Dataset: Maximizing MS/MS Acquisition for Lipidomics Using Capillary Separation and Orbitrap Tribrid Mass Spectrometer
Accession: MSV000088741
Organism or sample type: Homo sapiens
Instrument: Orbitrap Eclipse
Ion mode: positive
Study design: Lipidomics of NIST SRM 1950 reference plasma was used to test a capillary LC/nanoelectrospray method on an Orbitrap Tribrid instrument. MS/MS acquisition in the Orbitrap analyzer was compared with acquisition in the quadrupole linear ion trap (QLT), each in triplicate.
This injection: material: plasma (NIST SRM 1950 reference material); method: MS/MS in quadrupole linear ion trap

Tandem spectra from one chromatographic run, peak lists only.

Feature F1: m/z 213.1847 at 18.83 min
54.9530 209, 57.0461 999, 68.9840 725, 83.0701 171, 107.0380 204, 131.0800 168, 156.9350 277, 171.0930 211, 185.1440 190, 198.0840 442

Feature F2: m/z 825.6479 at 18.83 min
158.8790 133, 173.0060 176, 184.0461 542, 184.9490 113, 189.0020 162, 199.0120 106, 209.0320 99, 313.1591 772, 331.1530 999, 349.0301 347

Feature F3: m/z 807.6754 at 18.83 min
184.1201 570, 185.0060 76, 295.2240 404, 313.1451 999, 331.1971 93, 551.5800 40

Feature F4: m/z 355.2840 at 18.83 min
56.9821 999, 71.0471 657, 81.0490 355, 83.0441 287, 85.1011 347, 95.0640 495, 96.0840 262, 97.0930 272, 109.1460 242, 285.9920 278

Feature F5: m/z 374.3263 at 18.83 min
56.9491 121, 69.0660 156, 95.1040 111, 109.0920 87, 121.0540 99, 135.1090 92, 213.1570 999, 247.1960 123, 265.2650 256, 339.2701 191

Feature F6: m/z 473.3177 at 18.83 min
361.2180 141, 417.2690 999, 455.4200 40, 456.3070 45

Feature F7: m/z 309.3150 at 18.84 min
57.0490 547, 58.9230 999, 69.0001 382, 70.9760 482, 81.0910 412, 83.0900 308, 95.1100 490, 109.0331 414, 123.0920 865, 253.0780 417

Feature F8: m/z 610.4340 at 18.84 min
172.8870 234, 184.0290 712, 221.0870 157, 239.0410 203, 299.0440 201, 313.1900 928, 331.1380 925, 349.0800 246, 355.0230 999, 610.4290 714

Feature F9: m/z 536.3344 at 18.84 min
86.0800 65, 104.1391 826, 149.0220 101, 166.9910 53, 184.0540 999, 299.0050 516, 344.9531 53, 395.2371 57, 415.0740 168, 518.3270 171

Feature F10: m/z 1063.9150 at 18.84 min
104.1110 189, 313.0730 999, 353.0770 198, 449.5360 187, 457.3470 210, 506.1901 282, 551.4271 460, 566.4390 243, 807.2520 230, 907.7940 201

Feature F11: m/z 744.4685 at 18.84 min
69.0461 41, 83.0540 78, 97.0160 44, 119.1321 139, 184.0511 999, 185.0390 42, 240.2120 43, 266.2711 51, 490.1380 237

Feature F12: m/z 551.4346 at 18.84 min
86.1070 77, 104.1271 600, 146.9801 70, 295.2110 89, 313.1130 201, 346.3951 63, 492.3990 999

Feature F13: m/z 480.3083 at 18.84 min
59.9480 50, 86.1210 170, 104.1261 999, 125.0100 91, 180.9870 174, 184.0350 267, 240.0790 224, 339.2961 770, 438.1971 52, 462.4611 106

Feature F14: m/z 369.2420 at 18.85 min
56.9431 824, 57.9971 185, 149.0280 259, 149.9940 172, 166.9641 195, 257.1620 247, 258.0890 610, 300.0121 293, 313.2460 178, 314.2570 999

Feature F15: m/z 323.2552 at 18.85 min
56.9841 999, 69.0291 126, 81.0630 111, 95.0870 254, 97.0920 122, 109.0920 127, 111.0880 86, 211.1071 546, 267.2000 514, 305.1880 199

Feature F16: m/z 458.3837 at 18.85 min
71.0640 150, 109.1091 198, 127.0910 999, 153.0760 165, 181.0690 422, 199.0450 335, 203.1131 466, 308.2740 252, 315.1350 249, 402.2460 555

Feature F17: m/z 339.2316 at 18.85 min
54.9260 106, 56.9531 224, 69.0220 260, 81.0640 156, 95.0281 211, 109.1021 126, 111.1170 107, 121.1150 151, 135.0780 97, 283.1790 999

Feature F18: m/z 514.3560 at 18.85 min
71.0731 106, 88.1220 561, 97.0711 85, 100.0230 144, 104.0340 93, 151.0150 999, 184.1090 132, 231.0550 169, 417.4190 572, 458.3010 96

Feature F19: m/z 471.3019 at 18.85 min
56.9540 76, 303.0970 46, 359.2040 511, 415.2321 999, 454.3490 102

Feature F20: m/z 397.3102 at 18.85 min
57.0120 775, 81.0330 467, 83.0910 458, 85.0890 504, 95.0740 673, 119.0440 999, 315.1070 758, 333.1611 541, 341.2231 928, 379.2870 660

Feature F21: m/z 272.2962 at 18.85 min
56.9880 572, 69.0740 521, 81.0641 746, 83.0920 506, 95.0620 493, 97.0680 711, 111.0221 433, 121.1230 999, 135.0970 622, 254.1900 753

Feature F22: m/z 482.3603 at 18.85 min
86.1080 62, 89.0411 78, 104.1011 999, 133.0580 84, 184.0531 331, 283.2241 87, 341.3240 300, 464.3951 70

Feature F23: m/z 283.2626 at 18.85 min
54.9640 222, 56.9190 544, 71.0691 232, 74.0550 165, 83.0921 176, 88.1151 999, 97.0360 140, 116.1110 162, 142.0750 739, 143.0670 753

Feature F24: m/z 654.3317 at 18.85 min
125.0210 67, 184.1001 129, 277.2170 57, 485.2420 57, 526.2010 127, 543.2270 59, 581.2560 183, 582.3020 999, 599.2231 48, 638.4140 793

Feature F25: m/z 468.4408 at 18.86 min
61.9740 57, 85.0810 43, 89.0351 45, 95.0270 45, 133.0980 60, 184.0530 298, 311.2810 267, 328.3260 187, 368.3840 999, 450.2110 44

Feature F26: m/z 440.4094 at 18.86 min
61.9520 51, 104.0971 81, 123.0971 41, 184.1131 130, 283.2891 174, 300.2961 126, 340.3580 649, 384.2370 51, 422.3310 54, 440.4141 999

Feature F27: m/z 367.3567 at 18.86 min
56.9841 574, 109.0870 106, 197.0531 999, 237.0901 158, 255.1001 252, 283.1860 142, 293.1760 248, 311.1931 568, 339.1910 190, 349.2180 611

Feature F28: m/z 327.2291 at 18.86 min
56.9141 431, 67.0291 999, 71.0581 232, 85.0441 574, 95.0161 378, 98.9881 487, 113.0561 519, 131.0120 137, 174.9610 141, 233.0000 153

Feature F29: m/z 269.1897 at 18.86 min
54.9730 307, 57.0000 288, 69.0750 98, 81.0700 109, 94.9881 75, 97.0780 54, 99.0210 999, 213.1001 243, 241.1090 60, 251.1400 60

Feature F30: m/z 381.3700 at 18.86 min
56.9610 506, 67.0230 372, 68.9830 775, 81.0950 780, 83.0760 847, 109.1220 722, 121.0650 476, 135.1420 493, 265.2310 488, 325.2711 999
